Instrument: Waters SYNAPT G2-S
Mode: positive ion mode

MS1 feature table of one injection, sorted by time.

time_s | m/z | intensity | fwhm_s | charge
501 | 757.8984 | 4.3e2 | 29 | -
505 | 789.6269 | 1.0e3 | 49 | -
505 | 829.6529 | 1.0e3 | 58 | 1
505 | 213.2073 | 9.5e2 | 57 | -
505 | 815.6536 | 9.0e2 | 25 | -
505 | 384.2214 | 8.3e2 | 37 | -
505 | 780.1486 | 7.3e2 | 49 | -
505 | 243.2176 | 6.8e2 | 86 | -
505 | 303.2365 | 6.4e2 | 25 | -
505 | 305.1350 | 6.2e2 | 37 | -
505 | 302.2431 | 5.5e2 | 57 | -
505 | 211.1813 | 5.0e2 | 32 | -
510 | 701.4152 | 1.0e3 | 32 | -
510 | 763.2164 | 9.1e2 | 29 | -
510 | 125.1089 | 7.2e2 | 112 | -
510 | 227.1415 | 7.1e2 | 32 | -
510 | 835.5917 | 6.4e2 | 32 | -
510 | 551.7998 | 5.5e2 | 42 | -
510 | 789.6438 | 5.2e2 | 33 | -
510 | 577.3657 | 4.5e2 | 54 | -
510 | 527.2459 | 4.3e2 | 57 | -
510 | 843.6546 | 4.3e2 | 33 | -
510 | 428.2496 | 4.2e2 | 54 | -
513 | 218.1856 | 8.7e2 | 24 | -
513 | 679.3174 | 5.6e2 | 49 | -
513 | 289.1405 | 4.8e2 | 62 | -
518 | 270.1344 | 1.2e3 | 17 | -
518 | 244.1185 | 1.2e3 | 120 | -
518 | 790.6339 | 9.6e2 | 107 | -
518 | 731.1284 | 9.1e2 | 58 | -
518 | 813.6215 | 8.0e2 | 20 | -
518 | 775.6161 | 7.5e2 | 50 | -
518 | 353.2427 | 6.6e2 | 16 | -
518 | 287.1651 | 6.4e2 | 42 | -
518 | 773.5820 | 6.4e2 | 20 | -
518 | 828.6529 | 6.3e2 | 41 | -
518 | 266.9988 | 6.1e2 | 136 | -
518 | 357.2076 | 5.9e2 | 25 | -
518 | 608.3821 | 5.8e2 | 74 | -
518 | 221.0855 | 5.7e2 | 74 | -
518 | 183.1487 | 5.7e2 | 41 | -
518 | 509.3570 | 5.5e2 | 54 | -
518 | 564.3545 | 5.4e2 | 34 | -
518 | 379.1933 | 5.2e2 | 77 | -
518 | 200.1278 | 5.1e2 | 37 | -
518 | 311.2045 | 4.8e2 | 32 | -
522 | 258.1334 | 1.2e3 | 34 | -
522 | 149.0236 | 1.1e3 | 161 | -
522 | 210.1575 | 1.0e3 | 37 | -
522 | 210.1121 | 8.3e2 | 29 | -
522 | 702.4092 | 7.9e2 | 83 | -
522 | 846.6857 | 7.3e2 | 32 | -
522 | 379.2304 | 7.0e2 | 71 | -
522 | 413.2639 | 6.6e2 | 99 | -
522 | 290.1758 | 6.5e2 | 58 | -
522 | 540.4439 | 5.7e2 | 20 | -
522 | 407.3345 | 5.6e2 | 66 | -
522 | 537.1642 | 5.3e2 | 107 | -
522 | 166.0861 | 5.2e2 | 49 | -
522 | 237.1597 | 5.2e2 | 32 | -
525 | 468.3874 | 8.4e2 | 161 | -
525 | 556.4396 | 8.1e2 | 151 | 1
525 | 322.2065 | 7.3e2 | 69 | -
525 | 757.4006 | 7.1e2 | 86 | -
525 | 829.6764 | 6.9e2 | 32 | -
525 | 788.6027 | 6.7e2 | 70 | -
525 | 815.6291 | 6.4e2 | 46 | -
525 | 845.6758 | 5.9e2 | 29 | -
525 | 193.1317 | 5.8e2 | 54 | -
525 | 174.1240 | 5.6e2 | 46 | -
525 | 310.2206 | 5.1e2 | 34 | -
525 | 746.5514 | 5.0e2 | 66 | -
525 | 533.2658 | 4.4e2 | 34 | -
525 | 168.0676 | 4.2e2 | 37 | -
525 | 237.2327 | 4.1e2 | 49 | -
525 | 225.1959 | 3.8e2 | 29 | -
530 | 841.6746 | 1.1e3 | 49 | -
530 | 503.1054 | 1.0e3 | 157 | 1
530 | 551.2989 | 8.7e2 | 74 | 3
530 | 396.2070 | 7.8e2 | 107 | -
530 | 283.1749 | 7.2e2 | 91 | -
530 | 236.1640 | 6.7e2 | 44 | -
530 | 431.0849 | 6.0e2 | 149 | -
530 | 397.2033 | 5.6e2 | 29 | -
530 | 305.1829 | 5.4e2 | 44 | -
530 | 365.2791 | 5.1e2 | 36 | -
530 | 812.5987 | 4.2e2 | 20 | -
530 | 696.4326 | 3.9e2 | 32 | -
534 | 512.4128 | 1.2e3 | 140 | -
534 | 339.2256 | 1.0e3 | 17 | -
534 | 204.1133 | 9.4e2 | 149 | -
534 | 152.1069 | 9.2e2 | 165 | -
534 | 608.3873 | 8.6e2 | 58 | -
534 | 816.6567 | 7.2e2 | 66 | -
534 | 303.1172 | 6.9e2 | 25 | -
534 | 225.1447 | 5.9e2 | 87 | -
534 | 804.6444 | 5.7e2 | 58 | -
534 | 209.1282 | 5.2e2 | 29 | -
534 | 146.0813 | 5.1e2 | 41 | -
538 | 787.6140 | 1.0e3 | 71 | -
538 | 357.0669 | 9.6e2 | 161 | -
538 | 206.1168 | 9.2e2 | 132 | -
538 | 789.6339 | 8.5e2 | 66 | -
538 | 399.2489 | 8.4e2 | 174 | -
538 | 270.1809 | 8.1e2 | 58 | -
538 | 843.6577 | 8.1e2 | 25 | -
538 | 147.6126 | 7.8e2 | 54 | -
538 | 253.1921 | 7.3e2 | 115 | -
538 | 846.6985 | 7.1e2 | 70 | -
538 | 837.6093 | 6.4e2 | 29 | -
538 | 476.3047 | 6.3e2 | 32 | -
538 | 164.0818 | 5.1e2 | 25 | -
538 | 832.6919 | 4.6e2 | 41 | -
538 | 227.1462 | 4.5e2 | 32 | -
538 | 341.2253 | 4.4e2 | 49 | -
538 | 259.2823 | 4.3e2 | 123 | -
542 | 182.0929 | 1.0e3 | 41 | -
542 | 401.2355 | 9.8e2 | 195 | -
542 | 309.1645 | 8.7e2 | 124 | -
542 | 813.6351 | 8.7e2 | 66 | -
542 | 227.1831 | 8.5e2 | 174 | -
542 | 750.5207 | 8.1e2 | 112 | -
542 | 759.5663 | 6.6e2 | 61 | -
542 | 551.5003 | 5.9e2 | 54 | -
542 | 254.1373 | 5.2e2 | 46 | -
542 | 827.6320 | 5.1e2 | 49 | -
542 | 158.0931 | 4.9e2 | 25 | -
542 | 304.1850 | 4.8e2 | 29 | -
542 | 773.5965 | 4.7e2 | 25 | -
542 | 111.0922 | 4.6e2 | 32 | -
547 | 325.2118 | 1.1e3 | 41 | -
547 | 801.6352 | 1.0e3 | 83 | -
547 | 335.1441 | 9.6e2 | 46 | -
547 | 252.1959 | 7.8e2 | 70 | -
547 | 225.1295 | 7.6e2 | 61 | -
547 | 383.2520 | 7.1e2 | 90 | -
547 | 216.1225 | 7.0e2 | 102 | -
547 | 184.1807 | 6.5e2 | 190 | -
547 | 353.2178 | 6.3e2 | 20 | -
547 | 234.1846 | 5.2e2 | 71 | -
547 | 347.1725 | 4.9e2 | 41 | -
547 | 103.9557 | 4.4e2 | 32 | -
550 | 195.1216 | 1.2e3 | 98 | -
550 | 845.7009 | 1.1e3 | 82 | -
550 | 184.0909 | 9.8e2 | 41 | -
550 | 801.6261 | 9.1e2 | 78 | -
550 | 294.2058 | 8.9e2 | 206 | -
550 | 719.5228 | 6.6e2 | 44 | -
550 | 319.1518 | 6.4e2 | 41 | -
550 | 665.4574 | 6.1e2 | 49 | -
550 | 427.3887 | 5.8e2 | 32 | -
550 | 839.6150 | 5.6e2 | 90 | -
550 | 365.2737 | 5.2e2 | 20 | -
550 | 828.6524 | 5.0e2 | 32 | -
550 | 630.3058 | 5.0e2 | 71 | -
554 | 209.1745 | 1.1e3 | 29 | -
554 | 138.0917 | 9.4e2 | 214 | -
554 | 844.6887 | 8.3e2 | 75 | -
554 | 241.1176 | 7.8e2 | 20 | -
554 | 251.1486 | 6.8e2 | 46 | -
554 | 837.2500 | 5.6e2 | 25 | -
554 | 230.1390 | 5.5e2 | 103 | -
554 | 732.5477 | 4.3e2 | 37 | -
559 | 445.2618 | 9.3e2 | 86 | -
559 | 818.6672 | 9.3e2 | 103 | -
559 | 520.3298 | 7.0e2 | 87 | -
559 | 839.6380 | 6.4e2 | 95 | -
559 | 353.2076 | 5.9e2 | 46 | -
559 | 710.2025 | 5.4e2 | 65 | -
559 | 451.3613 | 4.6e2 | 49 | -
559 | 135.0446 | 4.6e2 | 81 | -
559 | 179.6298 | 4.5e2 | 32 | -
562 | 465.3473 | 1.0e3 | 61 | -
562 | 787.5954 | 9.3e2 | 70 | -
562 | 208.1333 | 7.1e2 | 75 | -
562 | 261.1947 | 6.1e2 | 98 | -
562 | 607.3898 | 5.7e2 | 32 | -
562 | 225.1591 | 5.6e2 | 25 | -
562 | 212.1641 | 5.3e2 | 37 | -
567 | 297.1798 | 1.3e3 | 29 | -
567 | 827.6497 | 1.2e3 | 112 | -
567 | 311.1964 | 1.2e3 | 29 | -
567 | 688.2012 | 1.0e3 | 61 | -
567 | 465.3422 | 9.9e2 | 95 | -
567 | 132.1020 | 9.1e2 | 194 | -
567 | 430.0881 | 8.9e2 | 132 | -
567 | 282.0506 | 8.7e2 | 190 | -
567 | 844.6709 | 7.9e2 | 41 | -
567 | 152.0708 | 7.4e2 | 107 | -
567 | 600.4683 | 6.6e2 | 136 | -
567 | 269.2662 | 5.7e2 | 58 | -
567 | 326.9642 | 5.4e2 | 41 | -
567 | 802.6351 | 5.0e2 | 32 | -
567 | 506.3160 | 4.8e2 | 46 | -
567 | 563.2005 | 3.9e2 | 20 | -
571 | 803.6479 | 1.2e3 | 37 | -
571 | 638.3288 | 8.1e2 | 24 | -
571 | 207.0321 | 7.8e2 | 190 | -
571 | 359.2045 | 6.6e2 | 24 | -
571 | 193.1284 | 5.8e2 | 61 | -
571 | 239.1491 | 5.4e2 | 132 | -
571 | 227.2007 | 5.1e2 | 75 | -
571 | 277.1911 | 5.1e2 | 58 | -
576 | 518.2417 | 9.4e2 | 73 | -
576 | 817.6715 | 9.3e2 | 24 | -
576 | 415.0355 | 8.7e2 | 173 | -
576 | 723.5106 | 8.4e2 | 173 | -
576 | 258.1342 | 8.3e2 | 37 | -
576 | 371.1027 | 8.0e2 | 104 | -
576 | 838.2340 | 7.6e2 | 161 | -
576 | 459.4742 | 6.9e2 | 202 | -
576 | 569.3116 | 6.1e2 | 32 | -
576 | 347.3128 | 5.7e2 | 41 | -
576 | 131.0892 | 5.0e2 | 41 | -
579 | 246.1335 | 7.2e2 | 75 | -
579 | 430.3876 | 7.2e2 | 160 | -
579 | 841.6366 | 5.3e2 | 29 | -
579 | 580.3155 | 4.5e2 | 29 | -
579 | 287.2421 | 4.3e2 | 24 | -
583 | 590.8150 | 1.2e3 | 46 | 2
583 | 843.6635 | 6.4e2 | 25 | -
583 | 738.4164 | 6.3e2 | 37 | -
583 | 432.2797 | 6.2e2 | 189 | -
583 | 296.1687 | 6.0e2 | 49 | -
583 | 103.9561 | 4.7e2 | 58 | -
588 | 824.5518 | 1.0e3 | 46 | 1
588 | 592.8290 | 8.1e2 | 29 | -
588 | 511.2738 | 8.0e2 | 41 | -
588 | 813.6195 | 7.3e2 | 58 | -
588 | 303.1193 | 6.4e2 | 46 | -
588 | 159.1133 | 6.0e2 | 92 | -
588 | 166.1593 | 5.9e2 | 91 | -
588 | 602.3038 | 5.7e2 | 29 | -
588 | 409.1815 | 4.2e2 | 46 | -
591 | 428.2785 | 1.2e3 | 21 | -
591 | 336.1852 | 1.1e3 | 24 | -
591 | 212.2371 | 9.4e2 | 255 | -
591 | 519.1770 | 9.4e2 | 111 | -
591 | 375.0972 | 9.0e2 | 99 | -
591 | 237.1960 | 8.7e2 | 234 | -
591 | 443.2417 | 7.0e2 | 51 | -
591 | 845.8509 | 6.5e2 | 25 | -
591 | 476.3061 | 6.3e2 | 75 | -
596 | 371.2259 | 1.1e3 | 173 | -
596 | 364.1198 | 9.7e2 | 63 | -
596 | 157.1702 | 9.2e2 | 37 | -
596 | 446.1875 | 7.8e2 | 46 | -
596 | 428.2503 | 7.2e2 | 90 | -
596 | 269.1485 | 6.2e2 | 46 | -
596 | 170.1288 | 6.0e2 | 29 | -
596 | 210.1849 | 5.9e2 | 139 | -
600 | 376.1690 | 1.2e3 | 34 | -
600 | 317.2173 | 9.8e2 | 140 | -
600 | 357.2121 | 8.6e2 | 82 | -
600 | 195.1145 | 8.2e2 | 49 | -
600 | 666.3400 | 7.4e2 | 29 | -
600 | 200.1274 | 6.9e2 | 36 | -
600 | 310.1858 | 6.1e2 | 70 | -
600 | 709.3805 | 5.7e2 | 45 | -
600 | 815.6574 | 5.4e2 | 29 | -
600 | 305.1569 | 4.9e2 | 63 | -
605 | 209.1674 | 9.9e2 | 33 | -
605 | 221.0835 | 6.0e2 | 83 | -
605 | 459.2787 | 5.8e2 | 29 | -
605 | 201.1248 | 5.4e2 | 25 | -
605 | 111.0919 | 4.9e2 | 37 | -
605 | 750.5603 | 4.9e2 | 21 | -
605 | 318.2039 | 4.8e2 | 49 | -
608 | 195.1230 | 8.8e2 | 99 | -
608 | 350.2276 | 8.4e2 | 74 | -
608 | 146.1176 | 8.3e2 | 63 | -
608 | 299.1903 | 7.3e2 | 90 | -
608 | 252.1946 | 6.6e2 | 121 | -
608 | 170.0943 | 6.0e2 | 61 | -
608 | 641.2972 | 6.0e2 | 42 | -
608 | 155.1176 | 5.8e2 | 42 | -
612 | 563.2038 | 6.3e2 | 49 | -
612 | 193.1082 | 6.3e2 | 99 | -
612 | 803.6508 | 5.7e2 | 54 | -
612 | 273.1680 | 5.3e2 | 41 | -
612 | 550.3393 | 4.6e2 | 20 | -
612 | 126.0919 | 4.2e2 | 41 | -
617 | 701.3979 | 9.2e2 | 46 | -
617 | 290.1720 | 8.7e2 | 37 | -
617 | 485.2636 | 8.1e2 | 37 | -
617 | 212.1648 | 4.9e2 | 21 | -
617 | 213.1221 | 4.9e2 | 20 | -
620 | 172.0969 | 9.8e2 | 34 | -
620 | 640.7991 | 7.3e2 | 33 | -
620 | 787.6184 | 6.7e2 | 42 | -
620 | 485.7459 | 6.7e2 | 20 | -
620 | 407.2043 | 6.4e2 | 37 | -
620 | 139.1233 | 6.3e2 | 90 | -
620 | 214.2526 | 5.7e2 | 136 | -
620 | 798.4141 | 5.0e2 | 33 | -
625 | 222.1330 | 9.1e2 | 82 | -
625 | 308.0924 | 8.6e2 | 41 | -
625 | 489.2845 | 7.3e2 | 54 | -
625 | 146.0929 | 7.0e2 | 112 | -
625 | 480.2616 | 6.7e2 | 36 | -
625 | 423.0881 | 6.5e2 | 22 | -
625 | 402.3556 | 6.4e2 | 70 | -
625 | 649.2860 | 5.6e2 | 37 | -
625 | 166.1591 | 5.2e2 | 22 | -
629 | 841.6566 | 1.0e3 | 41 | -
629 | 481.2234 | 6.6e2 | 25 | -
629 | 840.9327 | 6.4e2 | 33 | 2
629 | 219.1870 | 6.2e2 | 21 | -
629 | 787.5895 | 6.0e2 | 75 | -
629 | 827.6413 | 6.0e2 | 33 | -
629 | 638.3378 | 5.9e2 | 37 | -
629 | 125.1079 | 5.7e2 | 37 | -
629 | 667.3285 | 5.3e2 | 58 | -
629 | 413.2634 | 4.7e2 | 25 | -
634 | 241.1544 | 1.2e3 | 149 | -
634 | 309.1864 | 7.6e2 | 100 | -
634 | 218.1870 | 7.2e2 | 80 | -
634 | 681.3645 | 6.6e2 | 42 | -
637 | 209.1738 | 1.2e3 | 103 | -
637 | 160.1333 | 1.2e3 | 95 | -
637 | 324.2000 | 1.1e3 | 82 | -
637 | 509.2589 | 8.7e2 | 66 | -
637 | 177.1123 | 8.6e2 | 228 | -
637 | 347.1207 | 5.8e2 | 29 | -
641 | 840.4213 | 9.3e2 | 67 | 1
641 | 352.2219 | 7.9e2 | 54 | -
641 | 610.8262 | 6.7e2 | 79 | -
641 | 205.1547 | 6.0e2 | 116 | -
641 | 675.2002 | 5.4e2 | 37 | -
646 | 305.1848 | 6.5e2 | 111 | -
646 | 540.4440 | 5.1e2 | 33 | -
649 | 192.1398 | 1.1e3 | 95 | -
649 | 456.2587 | 9.9e2 | 54 | -
649 | 666.3205 | 7.9e2 | 46 | -
649 | 259.1273 | 6.5e2 | 46 | -
649 | 384.2223 | 5.7e2 | 92 | -
649 | 318.2027 | 5.2e2 | 38 | -
654 | 300.1176 | 1.2e3 | 34 | -
654 | 307.2006 | 1.2e3 | 182 | -
654 | 230.1386 | 1.1e3 | 21 | -
654 | 280.6878 | 1.1e3 | 45 | -
654 | 190.0979 | 1.0e3 | 29 | -
654 | 427.3874 | 9.7e2 | 67 | -
654 | 837.2228 | 9.6e2 | 54 | -
654 | 399.3567 | 9.2e2 | 87 | -
654 | 513.7720 | 8.5e2 | 25 | 2
654 | 110.0604 | 7.6e2 | 25 | -
654 | 162.0758 | 7.3e2 | 29 | -
654 | 102.0917 | 7.2e2 | 96 | -
654 | 306.2161 | 7.1e2 | 17 | -
654 | 195.1133 | 5.7e2 | 34 | -
654 | 259.2825 | 5.4e2 | 87 | -
654 | 607.3880 | 4.9e2 | 37 | -
658 | 342.1388 | 9.8e2 | 17 | -
658 | 250.1271 | 9.4e2 | 53 | -
658 | 125.0712 | 9.1e2 | 305 | -
658 | 124.0871 | 8.8e2 | 190 | -
658 | 743.0606 | 7.7e2 | 46 | -
658 | 210.1574 | 7.4e2 | 95 | -
658 | 455.2822 | 6.5e2 | 16 | -
663 | 751.0570 | 8.4e2 | 29 | -
663 | 170.1360 | 8.0e2 | 180 | -
663 | 611.1899 | 7.6e2 | 50 | -
663 | 365.1010 | 6.8e2 | 38 | -
663 | 299.1905 | 6.7e2 | 62 | -
666 | 296.0648 | 1.0e3 | 29 | -
666 | 430.0876 | 6.6e2 | 67 | -
670 | 688.1961 | 1.1e3 | 166 | -
670 | 400.2173 | 1.0e3 | 21 | -
670 | 340.5396 | 8.6e2 | 38 | -
670 | 457.2667 | 8.0e2 | 41 | -
670 | 432.2540 | 7.9e2 | 16 | -
670 | 205.1542 | 7.6e2 | 33 | -
670 | 688.8958 | 6.9e2 | 17 | -
670 | 742.7155 | 5.8e2 | 24 | -
670 | 369.3823 | 5.6e2 | 50 | -
675 | 844.4297 | 8.7e2 | 38 | -
675 | 817.4216 | 8.2e2 | 62 | -
675 | 556.8236 | 7.8e2 | 33 | -
675 | 227.1820 | 7.7e2 | 50 | -
675 | 750.3754 | 7.3e2 | 21 | -
678 | 814.4041 | 1.0e3 | 25 | -
678 | 828.2930 | 9.8e2 | 41 | -
678 | 200.1392 | 7.0e2 | 29 | -
678 | 303.2385 | 6.6e2 | 53 | -
683 | 752.2249 | 9.6e2 | 33 | -
683 | 452.2365 | 7.7e2 | 62 | -
683 | 506.2808 | 6.9e2 | 29 | -
687 | 342.1380 | 1.2e3 | 21 | -
687 | 266.1220 | 9.8e2 | 16 | -
687 | 760.0363 | 6.8e2 | 34 | -
687 | 475.1519 | 6.0e2 | 38 | -
692 | 409.2801 | 1.1e3 | 16 | -
692 | 513.2678 | 1.1e3 | 70 | -
692 | 637.3024 | 9.4e2 | 24 | -
692 | 444.2414 | 7.1e2 | 53 | -
695 | 204.1338 | 8.4e2 | 29 | -
695 | 556.4390 | 7.1e2 | 63 | -
695 | 381.7193 | 6.7e2 | 34 | -
695 | 476.3045 | 5.5e2 | 38 | -
